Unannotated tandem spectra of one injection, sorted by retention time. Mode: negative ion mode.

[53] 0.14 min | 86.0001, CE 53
57.7816 | 7; 69.5627 | 7; 86.0002 | 100

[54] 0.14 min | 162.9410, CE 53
61.9884 | 100

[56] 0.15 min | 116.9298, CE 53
73.0296 | 15; 99.9268 | 100; 116.9299 | 51

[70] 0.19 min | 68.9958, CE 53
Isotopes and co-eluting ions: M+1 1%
63.7564 | 97; 64.2515 | 100; 64.6648 | 90

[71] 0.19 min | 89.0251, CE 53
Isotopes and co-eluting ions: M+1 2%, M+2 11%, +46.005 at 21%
50.3573 | 10; 50.6953 | 9; 51.3960 | 9; 52.6005 | 8;
59.6938 | 8; 72.7732 | 12; 89.0251 | 100

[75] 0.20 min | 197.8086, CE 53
61.9883 | 57; 160.8429 | 44; 162.8401 | 100; 197.8084 | 41

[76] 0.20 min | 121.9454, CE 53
61.9883 | 100; 91.9911 | 5

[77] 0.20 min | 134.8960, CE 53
67.9338 | 6; 91.9910 | 12; 92.0265 | 15; 99.9269 | 53;
134.8960 | 100

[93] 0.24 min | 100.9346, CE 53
51.5717 | 60; 55.1518 | 57; 63.2089 | 71; 75.3329 | 62;
85.6605 | 67; 98.1475 | 78; 100.9348 | 100

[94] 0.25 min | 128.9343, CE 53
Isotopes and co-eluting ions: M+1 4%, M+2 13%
54.0519 | 10; 55.7401 | 11; 59.7830 | 13; 70.1659 | 14;
80.3264 | 12; 84.9437 | 100; 86.2578 | 15

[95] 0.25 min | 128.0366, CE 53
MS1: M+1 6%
58.7309 | 20; 59.3077 | 22; 59.9815 | 20; 62.7834 | 30;
98.9762 | 24; 128.0369 | 100

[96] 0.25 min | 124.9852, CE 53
61.9884 | 100; 69.0145 | 4; 85.9267 | 4; 91.9918 | 5;
96.9611 | 16

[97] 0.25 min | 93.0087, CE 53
64.0066 | 56; 65.0145 | 100; 70.9382 | 23; 93.0103 | 75

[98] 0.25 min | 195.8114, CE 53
91.9929 | 15; 159.1796 | 12; 160.8433 | 100; 167.1422 | 13;
175.8110 | 14

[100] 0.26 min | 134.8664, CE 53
73.0146 | 9; 92.0263 | 23; 99.9269 | 71; 119.8768 | 9;
134.8667 | 100

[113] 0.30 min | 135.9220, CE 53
54.0515 | 5; 54.9220 | 6; 61.9883 | 100; 106.0206 | 7

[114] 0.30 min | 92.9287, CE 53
65.0146 | 100; 65.9987 | 32; 77.9771 | 25; 92.9289 | 83

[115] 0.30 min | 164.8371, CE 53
50.3733 | 23; 61.9883 | 47; 91.9905 | 40; 92.3853 | 27;
93.5914 | 29; 106.5556 | 31; 164.8378 | 100

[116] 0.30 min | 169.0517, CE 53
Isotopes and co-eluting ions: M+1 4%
83.0142 | 100; 85.4127 | 56; 116.3984 | 47; 129.5689 | 54

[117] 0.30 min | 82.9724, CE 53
51.9177 | 89; 52.6861 | 76; 53.1388 | 80; 53.5855 | 93;
55.5381 | 91; 55.7424 | 83; 62.8391 | 98; 70.6922 | 95;
77.3513 | 98; 81.3932 | 100

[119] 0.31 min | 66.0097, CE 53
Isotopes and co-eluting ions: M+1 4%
54.2468 | 2; 61.0216 | 1; 66.0099 | 100

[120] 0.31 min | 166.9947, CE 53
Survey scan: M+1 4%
59.7268 | 18; 60.3843 | 19; 68.9959 | 100; 73.0962 | 21;
89.3755 | 22; 91.9927 | 25

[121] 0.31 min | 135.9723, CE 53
58.9506 | 5; 61.9883 | 100; 62.9267 | 5; 91.9932 | 8;
135.9726 | 21

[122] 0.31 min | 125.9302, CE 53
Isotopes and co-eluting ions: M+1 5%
65.9986 | 23; 77.7018 | 25; 91.9914 | 24; 125.9304 | 100

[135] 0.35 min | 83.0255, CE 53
55.9927 | 11; 57.4284 | 11; 59.8102 | 12; 76.5387 | 12;
83.0256 | 100

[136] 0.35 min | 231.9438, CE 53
61.9884 | 100; 64.9760 | 7; 72.8768 | 6; 80.0481 | 8;
91.9909 | 9; 99.9270 | 12; 211.0761 | 8

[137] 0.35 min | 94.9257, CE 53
53.1489 | 41; 60.4857 | 40; 62.8105 | 41; 63.1045 | 44;
63.5598 | 38; 66.6240 | 46; 80.6083 | 53; 91.9910 | 100;
93.2858 | 49; 94.9259 | 75

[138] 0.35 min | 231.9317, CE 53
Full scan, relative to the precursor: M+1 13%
61.9884 | 100; 91.9920 | 12; 97.9300 | 6; 99.9270 | 22;
157.0911 | 7; 202.2384 | 7

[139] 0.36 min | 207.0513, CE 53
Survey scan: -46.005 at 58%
60.9415 | 38; 61.9883 | 100; 91.9899 | 44; 97.8939 | 41;
128.1262 | 39; 175.8186 | 43

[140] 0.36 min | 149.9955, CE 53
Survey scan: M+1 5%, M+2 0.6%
50.0497 | 37; 52.0705 | 31; 84.8771 | 41; 91.9900 | 100;
93.9500 | 38

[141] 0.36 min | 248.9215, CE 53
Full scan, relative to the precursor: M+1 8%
61.9884 | 24; 63.0753 | 23; 85.9595 | 23; 91.9896 | 26;
99.9269 | 100; 177.9476 | 23

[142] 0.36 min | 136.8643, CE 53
52.8928 | 16; 63.9890 | 15; 65.9986 | 27; 79.9580 | 16;
91.9882 | 23; 91.9930 | 25; 99.9268 | 39; 112.0782 | 18;
136.8637 | 100

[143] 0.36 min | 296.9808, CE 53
68.9958 | 100; 79.9580 | 15; 82.9046 | 14; 105.9461 | 13;
112.9868 | 23; 119.0515 | 21; 183.0132 | 26; 276.8002 | 15;
291.2917 | 15

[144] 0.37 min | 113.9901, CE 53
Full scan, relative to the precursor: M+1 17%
54.2409 | 61; 56.3921 | 75; 58.6170 | 62; 65.5409 | 61;
68.9956 | 75; 69.9993 | 100; 95.0434 | 75; 102.4487 | 75

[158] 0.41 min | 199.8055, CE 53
61.9884 | 62; 78.8958 | 28; 78.9004 | 30; 79.9477 | 30;
91.9909 | 100; 104.8908 | 29; 119.0690 | 29; 162.8403 | 73;
164.8367 | 54

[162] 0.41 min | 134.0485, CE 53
59.9797 | 33; 80.9660 | 43; 91.9896 | 93; 107.0374 | 60;
107.9932 | 45; 134.0483 | 100

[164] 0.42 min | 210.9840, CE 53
51.9935 | 79; 78.0211 | 80; 141.1293 | 100; 203.9212 | 82

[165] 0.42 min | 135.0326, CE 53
56.9748 | 22; 92.0261 | 53; 99.9269 | 100; 132.0548 | 23;
135.0331 | 46

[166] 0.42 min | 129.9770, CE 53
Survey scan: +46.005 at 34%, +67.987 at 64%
61.9883 | 100; 63.9167 | 13; 64.0565 | 12; 65.9890 | 13;
91.9906 | 14

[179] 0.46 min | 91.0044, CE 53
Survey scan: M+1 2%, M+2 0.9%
62.2802 | 100

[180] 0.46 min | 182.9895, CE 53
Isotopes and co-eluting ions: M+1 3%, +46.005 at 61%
68.9958 | 100; 112.9871 | 27

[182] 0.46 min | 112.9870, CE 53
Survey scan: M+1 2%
68.9959 | 100; 112.9871 | 4

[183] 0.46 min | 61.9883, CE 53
61.9884 | 100

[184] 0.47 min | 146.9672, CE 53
61.9884 | 100

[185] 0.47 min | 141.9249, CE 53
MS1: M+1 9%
61.9884 | 18; 77.9439 | 19; 91.9894 | 32; 99.9267 | 100;
102.8570 | 25; 109.9353 | 55

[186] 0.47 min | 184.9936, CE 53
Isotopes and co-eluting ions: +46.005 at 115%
68.9957 | 100; 91.9915 | 22; 104.8692 | 15; 106.9229 | 17;
111.9631 | 16; 123.8795 | 18

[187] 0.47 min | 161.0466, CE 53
54.7124 | 53; 59.3258 | 47; 65.4644 | 54; 86.6445 | 62;
91.9910 | 100

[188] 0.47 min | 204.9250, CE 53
55.5845 | 9; 61.9884 | 100; 91.9925 | 15; 96.5078 | 9;
119.4770 | 9; 139.8559 | 8; 163.2613 | 9

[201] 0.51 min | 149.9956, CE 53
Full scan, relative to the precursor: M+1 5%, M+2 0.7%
78.0970 | 25; 82.1040 | 26; 91.9893 | 32; 106.0061 | 73;
115.9448 | 22; 149.9958 | 100

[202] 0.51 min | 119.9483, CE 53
61.9884 | 100

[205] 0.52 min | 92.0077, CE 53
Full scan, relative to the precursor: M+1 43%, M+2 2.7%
54.4375 | 84; 59.9063 | 87; 68.1858 | 100; 87.1538 | 96

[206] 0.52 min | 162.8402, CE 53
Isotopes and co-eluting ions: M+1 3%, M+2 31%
61.9883 | 100; 162.8407 | 29

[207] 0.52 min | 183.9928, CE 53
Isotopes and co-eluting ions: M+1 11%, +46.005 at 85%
68.9959 | 100; 69.9993 | 69; 91.9895 | 4; 112.9870 | 7;
113.9902 | 26

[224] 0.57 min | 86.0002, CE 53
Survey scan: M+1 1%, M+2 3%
52.3417 | 5; 53.6171 | 6; 66.2812 | 7; 86.0002 | 100

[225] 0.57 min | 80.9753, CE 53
58.5540 | 77; 62.5289 | 92; 66.2961 | 100; 66.8238 | 79;
70.6423 | 92; 70.9000 | 99; 72.2413 | 78

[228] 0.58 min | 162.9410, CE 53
61.9883 | 100

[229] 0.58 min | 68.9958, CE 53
51.7109 | 82; 52.7198 | 85; 53.8241 | 87; 61.0325 | 100

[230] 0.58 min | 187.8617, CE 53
60.9787 | 6; 61.9883 | 100; 127.0993 | 7; 141.8694 | 48;
155.9843 | 7; 159.8798 | 27

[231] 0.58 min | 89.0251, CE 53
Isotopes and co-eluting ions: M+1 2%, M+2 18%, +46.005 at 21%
58.4132 | 9; 74.5036 | 11; 89.0251 | 100

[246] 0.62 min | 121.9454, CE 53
61.9883 | 100; 91.9906 | 5

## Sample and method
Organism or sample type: Mus musculus
MS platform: Thermo Q Exactive Orbitrap
Study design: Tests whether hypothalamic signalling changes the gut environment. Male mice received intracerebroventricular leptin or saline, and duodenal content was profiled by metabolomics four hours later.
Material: duodenum intestinal content
Time: 4 h after injection
Dose: 3 µg per mouse
Treatment: intracerebroventricular leptin
This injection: chromatography: HILIC; Merck SeQuant ZIC-HILIC (150 x 2.1 mm, 5 µm)
Project: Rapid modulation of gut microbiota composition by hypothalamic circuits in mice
